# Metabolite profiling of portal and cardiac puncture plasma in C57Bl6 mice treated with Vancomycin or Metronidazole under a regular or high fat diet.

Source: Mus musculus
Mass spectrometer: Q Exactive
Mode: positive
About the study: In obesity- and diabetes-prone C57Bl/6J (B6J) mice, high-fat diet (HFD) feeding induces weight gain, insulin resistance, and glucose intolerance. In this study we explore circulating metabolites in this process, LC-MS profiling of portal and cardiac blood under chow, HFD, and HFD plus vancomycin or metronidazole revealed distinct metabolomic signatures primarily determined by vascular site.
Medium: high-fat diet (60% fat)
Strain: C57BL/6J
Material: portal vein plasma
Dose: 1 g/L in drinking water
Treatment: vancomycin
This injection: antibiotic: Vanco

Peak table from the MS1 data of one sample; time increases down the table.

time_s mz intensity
323 216.084 7.5e5
323 244.060 2.7e5
323 566.898 1.9e5
323 527.400 1.7e5
323 510.030 1.5e5
323 74.096 2.4e6
323 460.309 2.0e5
324 190.049 2.4e6
324 646.450 3.1e5
324 222.078 2.8e5
324 120.011 1.0e6
325 122.026 5.7e5
325 646.952 2.4e5
325 220.062 5.2e5
325 267.135 3.2e5
325 130.049 2.8e5
325 337.271 2.3e5
325 726.504 1.7e5
325 83.060 8.1e5
325 296.043 3.3e5
325 196.153 3.0e5
325 537.376 1.9e5
326 79.019 6.1e5
326 617.429 2.6e5
326 727.005 1.6e5
326 120.011 1.3e6
326 323.001 6.9e5
326 223.964 5.0e5
326 202.982 2.0e5
326 219.009 1.6e6
326 183.112 9.1e5
327 144.008 4.7e5
327 222.096 1.7e6
327 226.109 4.3e5
327 697.985 1.7e5
327 204.086 1.5e6
327 133.071 4.2e5
327 710.139 1.8e5
327 301.137 1.8e5
328 181.052 1.1e6
328 312.128 7.2e5
328 267.153 6.7e5
328 708.142 1.1e6
328 151.096 7.6e5
328 186.075 4.0e5
328 138.054 2.2e5
329 158.026 1.2e6
329 112.050 2.5e5
329 226.081 1.5e6
329 155.053 2.9e5
329 140.106 2.6e5
329 697.483 2.5e5
329 588.409 2.0e5
330 774.536 1.3e6
330 86.282 2.1e5
330 772.520 1.7e5
330 524.371 1.6e5
330 762.536 1.7e5
331 214.084 2.6e5
331 83.168 1.8e5
331 788.515 1.7e5
331 344.225 1.7e6
332 327.199 2.2e5
332 549.413 1.5e5
332 790.531 1.2e6
333 668.965 1.8e5
333 792.546 1.4e6
333 724.521 2.6e6
333 136.061 3.1e5
333 360.336 9.6e5
333 387.355 1.8e5
334 205.067 1.7e6
334 244.077 2.0e6
334 385.086 1.5e6
334 782.598 1.3e6
334 388.391 3.5e5
334 639.442 2.0e5
334 85.393 1.8e5
334 428.246 2.4e5
334 668.463 2.3e5
334 505.024 2.0e5
335 780.581 1.1e6
335 84.945 2.0e5
335 762.499 1.7e5
335 559.389 1.6e5
336 728.553 7.8e5
336 267.153 7.0e5
336 781.586 5.1e5
336 80.020 4.1e5
336 719.496 1.7e5
336 738.500 1.6e5
336 740.516 2.5e6
336 342.370 2.1e5
337 726.537 7.7e5
337 771.561 1.7e5
337 474.203 1.5e5
337 74.096 2.0e6
337 332.307 2.8e5
337 307.163 1.6e5
338 700.521 7.5e5
338 745.492 2.8e5
338 276.068 1.7e5
338 742.532 2.3e6
338 758.598 6.0e5
338 393.308 1.6e5
339 366.289 5.1e5
339 759.601 2.7e5
339 82.726 1.9e5
339 610.421 1.6e5
339 185.127 1.1e6
339 173.091 2.4e5
339 581.329 2.2e5
339 348.323 2.0e5
339 690.475 2.0e5
340 760.613 3.1e5
340 730.568 2.2e6
340 732.583 1.1e6
340 716.516 2.5e6
340 270.314 4.3e5
340 226.142 3.8e5
340 254.158 3.0e5
340 519.699 1.9e5
340 428.186 1.8e5
340 539.047 1.6e5
341 714.501 1.8e5
341 571.425 1.8e5
341 704.553 4.5e5
341 702.537 4.4e5
341 677.241 2.9e5
342 124.086 1.9e5
342 661.456 1.7e5
342 141.000 3.5e5
343 340.355 1.5e6
343 496.204 3.0e5
343 231.082 1.5e5
344 374.339 3.9e5
344 262.178 3.2e5
344 553.722 1.6e5
344 361.271 4.9e5
344 621.298 2.2e5
345 468.438 3.9e5
345 335.092 2.7e5
345 130.158 1.4e6
345 157.060 3.1e5
345 500.352 1.5e5
346 368.422 2.3e6
347 440.407 7.2e5
347 112.050 5.6e5
347 122.096 3.7e5
347 312.324 3.3e5
347 534.375 1.8e5
347 314.339 1.7e5
347 347.311 3.5e5
348 615.175 2.0e5
348 346.308 1.3e6
348 516.191 8.1e5
348 112.050 5.9e5
348 258.107 5.8e5
348 286.308 1.7e5
349 173.091 5.2e5
349 166.071 1.3e6
349 228.267 9.3e5
349 342.370 7.6e5
349 340.391 4.4e5
349 593.438 1.9e5
350 139.049 9.3e5
350 81.017 1.9e6
350 388.251 1.5e6
350 372.241 2.0e5
350 683.467 1.6e5
351 515.027 1.9e5
351 258.220 1.7e5
351 358.225 2.2e5
351 188.053 2.5e5
352 472.272 5.3e5
352 603.289 1.8e5
352 139.049 1.8e6
352 258.277 6.1e5
352 115.122 1.9e5
352 272.256 2.3e5
352 259.200 1.8e5
353 244.077 8.7e5
353 312.360 4.7e5
353 300.287 3.9e5
353 242.283 3.8e5
353 337.210 1.6e5
353 200.236 8.4e5
353 186.221 2.7e5
353 264.230 2.3e5
353 116.106 1.6e5
353 198.184 4.3e5
353 298.345 1.8e5
353 328.318 1.8e5
354 169.075 3.0e5
354 318.277 2.6e5
354 302.303 2.2e5
354 277.087 1.8e5
354 212.117 1.4e6
354 271.204 2.5e5
354 314.339 1.8e5
